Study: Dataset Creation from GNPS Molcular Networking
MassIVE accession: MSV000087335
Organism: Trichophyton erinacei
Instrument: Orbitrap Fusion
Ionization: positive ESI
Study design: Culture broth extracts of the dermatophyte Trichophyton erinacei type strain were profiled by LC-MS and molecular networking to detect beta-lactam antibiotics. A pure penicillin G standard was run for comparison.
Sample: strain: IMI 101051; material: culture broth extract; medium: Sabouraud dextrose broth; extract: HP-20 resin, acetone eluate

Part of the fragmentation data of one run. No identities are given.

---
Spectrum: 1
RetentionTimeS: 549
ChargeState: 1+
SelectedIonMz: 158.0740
data:
  55.9011: 6
  58.9841: 14
  73.0160: 18
  83.9530: 12
  85.9701: 23
  101.0631: 6
  102.0050: 25
  112.0831: 100
  113.0351: 8
  114.0031: 75
  114.9551: 4
  130.0791: 97

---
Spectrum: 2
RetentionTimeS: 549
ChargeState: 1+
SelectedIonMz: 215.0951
data:
  68.9481: 77
  71.0740: 4
  97.0380: 78
  101.0130: 4
  115.0581: 50
  158.1041: 71
  169.0861: 100
  171.0281: 25
  186.9270: 9
  187.8321: 7
  197.1161: 72
  197.9980: 5

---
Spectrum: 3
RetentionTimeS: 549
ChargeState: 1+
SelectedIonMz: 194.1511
data:
  69.8790: 12
  82.9590: 6
  96.0430: 4
  109.9340: 11
  112.1460: 10
  114.0560: 8
  125.0540: 7
  135.9561: 7
  138.0881: 27
  148.1521: 12
  149.0600: 7
  165.0951: 52
  166.1531: 100
  167.0971: 73
  174.9841: 5
  176.8120: 4
  185.1521: 29
  189.9870: 7

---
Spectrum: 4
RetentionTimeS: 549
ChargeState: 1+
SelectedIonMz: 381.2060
data:
  250.1211: 21
  352.1740: 4
  353.1981: 100
  354.1311: 11

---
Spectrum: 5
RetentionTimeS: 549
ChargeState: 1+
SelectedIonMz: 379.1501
data:
  249.0691: 10
  259.0691: 10
  260.0961: 13
  265.1591: 7
  266.0231: 10
  276.9850: 6
  282.1351: 6
  289.1360: 6
  291.0840: 7
  320.1981: 9
  333.0050: 13
  334.1521: 31
  335.0341: 5
  350.1301: 8
  351.1471: 100
  352.2220: 33
  361.1490: 29
  362.1920: 32

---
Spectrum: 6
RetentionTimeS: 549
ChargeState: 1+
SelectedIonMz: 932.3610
data:
  382.1681: 5
  495.2210: 100
  496.3061: 28
  551.1810: 12
  552.2690: 55
  553.2480: 20
  703.1741: 8
  721.3901: 27
  722.5131: 8
  744.3710: 5
  762.3791: 39
  763.3620: 21
  819.3090: 8
  914.3990: 11

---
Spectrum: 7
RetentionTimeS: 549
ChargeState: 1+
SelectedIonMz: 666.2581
data:
  268.0530: 5
  353.1451: 21
  381.1620: 28
  478.2791: 14
  496.3091: 15
  497.2551: 4
  507.3121: 5
  535.2430: 16
  553.1901: 10
  563.1860: 14
  591.2151: 37
  592.3101: 11
  597.3300: 4
  638.2480: 36
  648.2831: 100
  649.2861: 12

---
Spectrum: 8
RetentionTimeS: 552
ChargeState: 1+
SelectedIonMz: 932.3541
data:
  382.1560: 10
  495.3020: 100
  496.2171: 21
  551.1201: 4
  552.2451: 55
  553.2850: 20
  685.3171: 5
  703.2820: 6
  721.2961: 22
  722.2510: 11
  762.2980: 51
  763.3120: 30
  819.3961: 7
  914.2480: 9

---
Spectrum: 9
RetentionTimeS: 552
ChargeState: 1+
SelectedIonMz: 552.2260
data:
  212.1601: 49
  248.1131: 6
  266.1790: 8
  381.1070: 5
  382.1831: 100
  383.1641: 23
  383.9491: 5
  438.1651: 11
  495.2200: 20
  496.1611: 9
  516.2181: 7
  517.2451: 4
  534.1971: 35
  535.2501: 13

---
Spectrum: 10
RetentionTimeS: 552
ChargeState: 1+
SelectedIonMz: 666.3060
data:
  353.0960: 14
  381.1821: 26
  382.1931: 5
  478.2711: 16
  495.2290: 5
  496.1131: 28
  497.1040: 5
  535.1640: 14
  553.2191: 7
  553.9380: 7
  563.3431: 8
  591.2830: 25
  592.2040: 20
  621.1940: 10
  638.3151: 47
  639.2870: 15
  648.3411: 100
  649.2311: 30

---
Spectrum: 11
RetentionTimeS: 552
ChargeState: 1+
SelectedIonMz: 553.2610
data:
  189.1501: 13
  211.1961: 6
  286.1591: 77
  287.2241: 9
  296.2121: 5
  343.2061: 100
  344.1111: 19
  365.3900: 17
  382.2580: 6
  456.2410: 9
  460.1060: 4
  466.2501: 64
  467.2731: 17
  478.1650: 7
  535.2990: 35
  536.1270: 9

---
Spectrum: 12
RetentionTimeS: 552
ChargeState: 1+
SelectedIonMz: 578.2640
data:
  268.1151: 7
  325.2990: 7
  391.1681: 6
  408.1620: 11
  419.2691: 11
  447.1530: 8
  448.1900: 8
  465.1831: 66
  466.3511: 19
  476.2930: 18
  477.4700: 5
  533.3200: 12
  534.0660: 5
  550.2530: 30
  551.2490: 5
  560.2881: 100
  561.1860: 36
  562.4200: 10

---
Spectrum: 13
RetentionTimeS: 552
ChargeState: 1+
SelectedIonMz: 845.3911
data:
  286.0790: 40
  503.1991: 38
  543.1570: 27
  560.2770: 65
  610.3721: 31
  661.4610: 26
  709.8751: 25
  771.2950: 26
  800.2281: 30
  801.2571: 31
  802.2080: 35
  808.1091: 41
  810.3751: 28
  822.2120: 38
  823.8380: 38
  826.3071: 96
  827.2571: 80
  828.3461: 100

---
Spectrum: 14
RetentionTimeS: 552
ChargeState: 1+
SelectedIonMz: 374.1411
data:
  225.1991: 32
  226.2201: 8
  259.0170: 18
  287.0181: 9
  301.1841: 9
  311.1291: 9
  327.0830: 21
  328.1831: 25
  329.1421: 26
  330.0630: 33
  333.0760: 8
  344.2601: 33
  345.1390: 27
  346.1281: 100
  347.1481: 39
  355.1140: 37
  356.0531: 52
  357.0481: 58

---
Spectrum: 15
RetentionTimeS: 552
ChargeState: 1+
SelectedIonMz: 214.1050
data:
  120.0911: 6
  136.0771: 22
  170.0191: 9
  171.0521: 8
  185.0571: 6
  186.0681: 5
  187.1031: 42
  188.0591: 5
  197.1250: 100
  198.1010: 13

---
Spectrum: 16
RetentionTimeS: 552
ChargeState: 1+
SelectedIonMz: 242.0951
data:
  122.1161: 10
  213.0691: 7
  214.1151: 100
  215.0720: 19

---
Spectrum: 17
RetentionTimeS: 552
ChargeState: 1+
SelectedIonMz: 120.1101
data:
  93.0930: 100
  103.0981: 83
  115.1540: 18

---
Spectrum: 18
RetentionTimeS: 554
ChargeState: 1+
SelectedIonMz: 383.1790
data:
  183.1731: 100
  184.1591: 8
  211.1161: 59
  212.0831: 10
  237.0690: 4
  268.1261: 33
  270.0620: 9
  286.1371: 15
  311.1971: 30
  312.1471: 7
  355.1371: 13

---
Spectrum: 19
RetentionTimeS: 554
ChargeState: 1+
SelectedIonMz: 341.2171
data:
  239.1851: 15
  256.2401: 5
  267.2301: 100
  270.1851: 14
  324.2471: 11

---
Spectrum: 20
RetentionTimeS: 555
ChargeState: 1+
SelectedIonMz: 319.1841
data:
  109.0531: 7
  153.0871: 7
  164.0861: 9
  166.1121: 15
  167.0660: 5
  181.1471: 15
  194.1611: 100
  195.1781: 14
  209.1871: 22
  222.0821: 11
  223.0671: 9
  235.1201: 54
  236.0481: 10
  263.0891: 12
  291.1771: 30
  292.1981: 7
  301.1380: 4

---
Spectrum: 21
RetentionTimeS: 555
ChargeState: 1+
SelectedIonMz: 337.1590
data:
  211.2011: 4
  221.1601: 11
  233.0820: 17
  289.1430: 12
  291.1591: 6
  307.1631: 9
  308.1710: 7
  309.1821: 100
  310.0991: 5
  318.1400: 6
  319.1580: 34
  320.0921: 6

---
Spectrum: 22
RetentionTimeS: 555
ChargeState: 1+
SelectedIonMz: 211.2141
data:
  70.0101: 60
  86.0761: 47
  127.1440: 5
  138.1051: 14
  155.0780: 13
  166.1581: 17
  167.0861: 4
  183.1851: 100
  184.1960: 7
  194.1441: 23

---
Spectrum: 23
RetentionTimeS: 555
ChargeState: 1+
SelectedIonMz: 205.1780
data:
  120.1001: 36
  121.0821: 11
  122.0891: 18
  134.1151: 7
  135.1160: 6
  136.0851: 7
  137.1281: 21
  146.1101: 7
  148.0031: 5
  149.1391: 100
  150.1341: 9
  162.1020: 26
  163.0561: 12
  164.1161: 36
  176.0970: 7
  177.0851: 13
  178.0681: 8
  188.0661: 24

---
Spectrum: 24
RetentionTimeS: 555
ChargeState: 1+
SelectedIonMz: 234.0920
data:
  188.0971: 11
  191.0731: 5
  205.1951: 17
  206.1360: 100
  207.1421: 10
  215.1140: 7
  216.0851: 12

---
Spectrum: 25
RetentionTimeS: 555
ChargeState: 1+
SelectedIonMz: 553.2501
data:
  189.0790: 36
  286.0961: 29
  343.1530: 100
  344.0581: 9
  382.9341: 5
  456.2370: 4
  466.2341: 31
  467.0730: 12
  535.1850: 26
  536.1821: 14

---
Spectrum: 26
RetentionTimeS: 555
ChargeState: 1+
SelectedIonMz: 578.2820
data:
  323.1130: 7
  352.2421: 5
  407.0840: 6
  419.1610: 20
  424.3011: 5
  447.2731: 10
  448.2291: 20
  450.2251: 6
  465.1671: 75
  465.9290: 5
  476.0770: 8
  477.1500: 6
  521.3281: 8
  533.1771: 17
  548.7500: 5
  550.1551: 42
  560.2191: 100
  561.2151: 24

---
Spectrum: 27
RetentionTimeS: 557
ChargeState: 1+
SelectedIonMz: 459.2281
data:
  133.1021: 47
  177.0491: 100
  221.1531: 37
  239.1530: 7
  265.1390: 46
  283.1731: 15
  309.1801: 37
  327.2141: 20
  353.1871: 22
  371.1571: 58
  372.2021: 7
  397.1811: 8
  415.2901: 66
  416.1540: 10
  430.2281: 5
  440.1021: 9
  441.2371: 28
  442.1811: 7

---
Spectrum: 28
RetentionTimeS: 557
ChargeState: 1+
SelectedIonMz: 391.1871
data:
  196.1371: 4
  343.1761: 100
  344.0981: 11
  373.1920: 17

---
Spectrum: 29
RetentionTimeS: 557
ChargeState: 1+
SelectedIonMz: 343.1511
data:
  150.0761: 8
  171.0781: 9
  196.0921: 24
  198.1051: 29
  199.0891: 5
  244.1421: 7
  297.1551: 100
  298.1741: 22

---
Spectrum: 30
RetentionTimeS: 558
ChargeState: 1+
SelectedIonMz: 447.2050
data:
  189.1221: 13
  334.1590: 12
  401.2090: 25
  418.4741: 6
  419.1971: 100
  420.1281: 7
  429.2010: 10

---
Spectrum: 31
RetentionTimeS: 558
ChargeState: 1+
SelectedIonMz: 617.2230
data:
  189.1421: 24
  425.0710: 13
  429.0721: 15
  453.1971: 17
  473.2350: 14
  550.1851: 15
  551.1901: 100
  552.2401: 33
  563.1350: 20
  580.2740: 28
  581.2560: 88
  582.2751: 41
  588.1760: 24
  589.2950: 23
  590.2260: 25
  598.2000: 62
  599.1840: 61
  600.1351: 89

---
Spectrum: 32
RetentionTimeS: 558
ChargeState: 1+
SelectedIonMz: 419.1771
data:
  277.0921: 8
  290.2440: 5
  299.1530: 15
  316.1000: 12
  317.2001: 34
  318.0800: 7
  327.0221: 17
  334.0911: 100
  345.2141: 95
  346.0961: 10
  361.9911: 5
  383.1210: 6
  384.2111: 7
  401.2090: 37
  402.1720: 60
  403.1340: 6

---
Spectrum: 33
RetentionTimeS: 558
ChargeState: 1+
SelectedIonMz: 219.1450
data:
  148.0791: 10
  191.1070: 100
  192.0720: 12

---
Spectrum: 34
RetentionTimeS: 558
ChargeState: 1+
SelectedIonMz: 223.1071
data:
  167.0860: 100
  167.9610: 24
  185.0830: 15
  194.1080: 4
  195.0690: 28
  196.0581: 4
  205.1731: 11
  206.0300: 13
  206.9810: 8
  213.0821: 6
  218.1280: 9

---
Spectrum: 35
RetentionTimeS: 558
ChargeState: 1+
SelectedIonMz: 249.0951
data:
  134.0681: 28
  147.1491: 6
  167.0351: 20
  193.0551: 33
  195.0130: 11
  203.1510: 32
  204.1121: 12
  205.1140: 8
  206.1591: 35
  207.1721: 43
  208.0640: 14
  220.0931: 33
  221.1700: 100
  222.1710: 22
  223.1961: 11
  230.1031: 9
  231.0900: 11
  232.0501: 22

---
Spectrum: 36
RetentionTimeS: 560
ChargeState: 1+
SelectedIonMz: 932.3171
data:
  382.2581: 12
  438.3191: 5
  495.2491: 100
  496.2220: 22
  523.1840: 5
  551.2411: 7
  552.2740: 65
  553.2711: 12
  703.2701: 8
  721.3470: 28
  722.2780: 7
  762.3221: 58
  763.3130: 24
  764.4081: 5
  819.3591: 11
  820.2601: 6
  914.2711: 11
  915.3930: 7

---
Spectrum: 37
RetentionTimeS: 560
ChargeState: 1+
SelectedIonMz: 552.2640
data:
  212.1431: 59
  213.1110: 8
  248.0091: 6
  266.1891: 21
  284.0670: 8
  341.0621: 5
  382.1880: 100
  383.1371: 34
  438.3191: 10
  439.1980: 8
  495.2751: 37
  496.1650: 11
  534.1840: 45
  535.2181: 22

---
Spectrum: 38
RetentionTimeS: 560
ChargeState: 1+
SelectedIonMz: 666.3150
data:
  353.2641: 14
  354.1671: 6
  381.1861: 27
  456.1110: 6
  478.2050: 11
  496.2730: 18
  497.1750: 7
  535.2590: 13
  553.1480: 9
  563.5630: 8
  591.2471: 48
  592.5240: 13
  620.2310: 10
  621.1191: 6
  638.2831: 37
  639.2490: 11
  648.2371: 100
  649.2090: 28

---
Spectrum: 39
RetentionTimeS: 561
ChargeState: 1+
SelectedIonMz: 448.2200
data:
  195.0921: 6
  277.1331: 100
  278.1331: 16
  322.1451: 6
  323.1220: 5
  334.1541: 9
  349.1331: 5
  351.1520: 24
  363.2291: 28
  364.1641: 7
  379.1121: 29
  380.1021: 6
  391.1850: 23
  392.1561: 7
  402.1821: 11
  420.1971: 76
  421.1820: 19
  430.1581: 12

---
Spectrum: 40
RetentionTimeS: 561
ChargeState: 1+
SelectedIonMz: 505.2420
data:
  380.1711: 7
  406.1051: 7
  408.2010: 25
  409.1991: 7
  432.2451: 15
  433.2100: 5
  436.1600: 29
  437.1180: 6
  448.1811: 6
  460.1811: 14
  477.2470: 100
  478.1631: 26
  486.1700: 7
  487.1941: 39
  488.1400: 12

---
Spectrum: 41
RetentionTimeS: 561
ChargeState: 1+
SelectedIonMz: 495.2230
data:
  224.0880: 5
  249.0880: 8
  266.0960: 5
  299.0890: 13
  324.1461: 8
  341.1631: 16
  369.0760: 6
  380.1950: 8
  381.1660: 100
  382.1901: 15
  384.2610: 5
  420.1660: 28
  421.1851: 5
  426.0701: 6
  450.0460: 5
  477.2570: 43
  478.2080: 42
  479.2511: 9

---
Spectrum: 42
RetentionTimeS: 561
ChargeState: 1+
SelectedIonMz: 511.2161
data:
  155.0231: 8
  226.1771: 8
  244.2211: 28
  268.0720: 8
  301.1820: 17
  302.2001: 4
  311.1591: 4
  339.1551: 21
  366.6811: 4
  408.3010: 16
  414.1890: 100
  415.2041: 24
  424.1660: 6
  436.1311: 19
  437.2241: 6
  493.1450: 6

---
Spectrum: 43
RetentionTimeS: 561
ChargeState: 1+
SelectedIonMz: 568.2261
data:
  244.0321: 15
  301.0910: 5
  325.1660: 14
  339.1190: 10
  414.2201: 100
  415.1320: 12
  475.1350: 6
  493.2451: 80
  494.1441: 23
  512.2780: 4
  532.2500: 5
  550.3411: 44
  551.2560: 10

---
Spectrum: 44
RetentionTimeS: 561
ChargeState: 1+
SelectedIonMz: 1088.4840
data:
  511.1911: 38
  785.5751: 16
  804.1630: 24
  918.1180: 16
  956.3561: 25
  962.6020: 13
  1013.5031: 20
  1014.3070: 13
  1034.4221: 24
  1046.4641: 15
  1051.3850: 16
  1052.4451: 19
  1053.4110: 15
  1061.1481: 28
  1069.3831: 31
  1070.3301: 100
  1071.3301: 57
  1079.1560: 12

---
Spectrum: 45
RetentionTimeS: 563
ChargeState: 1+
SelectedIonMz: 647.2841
data:
  209.0450: 21
  293.1440: 23
  322.2231: 19
  379.2531: 24
  392.1681: 31
  439.1591: 92
  493.1960: 81
  494.1970: 19
  536.1971: 100
  537.3091: 44
  550.2811: 17
  576.2101: 29
  602.2620: 45
  603.2140: 27
  618.2531: 22
  629.2690: 82
  630.2070: 54
  631.1330: 19

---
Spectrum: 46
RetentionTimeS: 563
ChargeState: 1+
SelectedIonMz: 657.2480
data:
  390.1481: 12
  439.1530: 55
  440.1011: 11
  491.1830: 19
  518.1851: 14
  520.2460: 26
  544.1420: 19
  545.2190: 10
  560.1631: 100
  561.1470: 34
  588.1381: 32
  600.1791: 16
  611.2281: 19
  629.2960: 95
  630.2141: 38
  638.2430: 15
  639.2421: 59
  640.3500: 12

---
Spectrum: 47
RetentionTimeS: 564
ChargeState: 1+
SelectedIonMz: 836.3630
data:
  286.0970: 14
  341.1431: 8
  353.1731: 6
  381.1551: 4
  399.2121: 100
  400.1421: 22
  438.1811: 11
  456.1801: 53
  457.1731: 11
  551.2480: 15
  666.2930: 57
  667.2971: 17
  703.3190: 8
  721.2681: 28
  722.2441: 12
  723.2861: 10
  739.3240: 6
  818.2900: 6

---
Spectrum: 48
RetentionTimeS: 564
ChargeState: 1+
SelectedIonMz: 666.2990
data:
  286.1611: 15
  341.1470: 9
  353.1810: 14
  381.1861: 25
  399.1520: 46
  400.0630: 14
  456.1790: 75
  496.2931: 14
  551.2770: 17
  553.2010: 14
  579.2560: 23
  580.2350: 10
  591.2181: 55
  592.2101: 11
  620.3420: 15
  638.2991: 29
  648.2861: 100
  649.2991: 24

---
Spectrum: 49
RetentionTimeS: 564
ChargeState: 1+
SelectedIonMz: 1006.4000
data:
  399.1561: 8
  456.1851: 9
  551.1820: 5
  569.1180: 4
  608.2371: 5
  667.3751: 5
  705.2141: 5
  721.3381: 10
  836.2961: 100
  837.3320: 49
  875.2730: 5
  891.3110: 5
  960.2521: 5
  978.3540: 22
  979.3671: 8
  988.3351: 36
  989.3381: 10

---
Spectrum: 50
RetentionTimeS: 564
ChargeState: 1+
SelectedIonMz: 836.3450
data:
  286.1351: 17
  353.2081: 5
  399.1691: 100
  400.1581: 17
  438.1681: 6
  456.1871: 40
  457.1620: 10
  551.2490: 9
  552.2300: 7
  648.2231: 4
  666.2991: 52
  667.2281: 15
  703.2681: 12
  721.3110: 23
  722.2820: 6
  723.3340: 8
  739.2870: 7
  818.5240: 9

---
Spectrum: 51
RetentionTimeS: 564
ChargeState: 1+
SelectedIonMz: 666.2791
data:
  353.1561: 12
  381.1490: 40
  399.0990: 9
  449.0970: 5
  456.1100: 17
  478.2610: 11
  496.2150: 20
  535.2781: 12
  553.1171: 9
  563.3251: 7
  564.3611: 5
  591.2501: 47
  592.2991: 18
  620.2521: 11
  638.3140: 29
  639.2720: 8
  648.3410: 100
  649.3271: 32

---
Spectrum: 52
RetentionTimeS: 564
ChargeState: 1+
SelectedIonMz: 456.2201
data:
  171.0361: 10
  266.0081: 8
  284.2001: 13
  286.1161: 100
  287.1391: 15
  341.1051: 65
  342.1070: 9
  343.0141: 6
  399.2771: 10
  410.1721: 5
  420.1300: 4
  428.2201: 8
  438.1721: 38
  439.1490: 9

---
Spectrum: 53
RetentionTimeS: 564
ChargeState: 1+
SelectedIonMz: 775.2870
data:
  614.2340: 31
  625.1360: 24
  644.1130: 23
  660.1760: 19
  661.1990: 20
  686.3450: 21
  709.2141: 21
  728.2101: 25
  738.2061: 33
  739.3251: 49
  746.3500: 22
  747.3290: 24
  748.4011: 38
  751.2280: 39
  756.2391: 52
  757.1840: 100
  758.2651: 91
  759.2530: 17

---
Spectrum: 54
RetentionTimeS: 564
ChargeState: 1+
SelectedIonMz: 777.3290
data:
  507.2900: 17
  566.2521: 15
  650.3141: 31
  707.1930: 19
  720.3621: 22
  721.0490: 16
  722.3270: 23
  732.2241: 22
  740.1021: 30
  741.1071: 21
  742.2510: 24
  749.2300: 19
  750.2291: 27
  758.2420: 65
  759.3160: 47
  760.2070: 100
  762.4750: 31
  767.8381: 31

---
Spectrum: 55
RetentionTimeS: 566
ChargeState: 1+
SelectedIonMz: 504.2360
data:
  318.1151: 10
  334.0681: 13
  339.1421: 9
  429.0930: 4
  458.2141: 6
  476.2030: 19
  486.2321: 100
  487.2780: 7

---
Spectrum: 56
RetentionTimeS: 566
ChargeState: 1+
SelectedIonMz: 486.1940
data:
  401.1471: 46
  402.1871: 6
  429.1901: 62
  430.1151: 9
  441.3300: 8
  458.1971: 100
  459.2001: 11
  468.3021: 6

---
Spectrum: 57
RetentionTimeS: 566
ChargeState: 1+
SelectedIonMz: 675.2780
data:
  268.1110: 9
  491.1780: 5
  561.2261: 4
  576.1430: 20
  578.2200: 22
  590.3280: 4
  629.3921: 5
  647.3311: 100
  648.2631: 5
  656.3511: 6
  657.2600: 76
  658.1031: 8

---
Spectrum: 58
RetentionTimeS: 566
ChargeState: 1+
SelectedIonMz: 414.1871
data:
  169.1221: 11
  244.0961: 100
  244.9570: 13
  268.1290: 5
  301.0690: 6
  311.1880: 11
  339.1771: 84
  340.0710: 17
  396.1100: 9

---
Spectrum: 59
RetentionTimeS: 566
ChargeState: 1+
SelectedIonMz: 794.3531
data:
  368.0550: 18
  509.2001: 72
  580.3020: 23
  589.1960: 23
  603.3730: 20
  608.2531: 73
  609.2380: 55
  624.2490: 43
  629.2310: 22
  665.9241: 19
  670.1570: 25
  719.2211: 26
  759.2040: 22
  767.1990: 35
  773.5320: 31
  776.2900: 77
  777.2630: 100
  784.8690: 31

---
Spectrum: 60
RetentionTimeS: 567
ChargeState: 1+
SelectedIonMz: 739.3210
data:
  268.1051: 9
  302.1320: 67
  303.0540: 9
  353.2271: 60
  354.2251: 7
  359.1221: 24
  381.2191: 31
  382.2561: 8
  410.2451: 34
  420.2101: 12
  438.2061: 94
  439.2350: 27
  551.2631: 26
  552.2840: 7
  569.2111: 100
  570.2411: 21
  626.2390: 13
  721.2241: 10
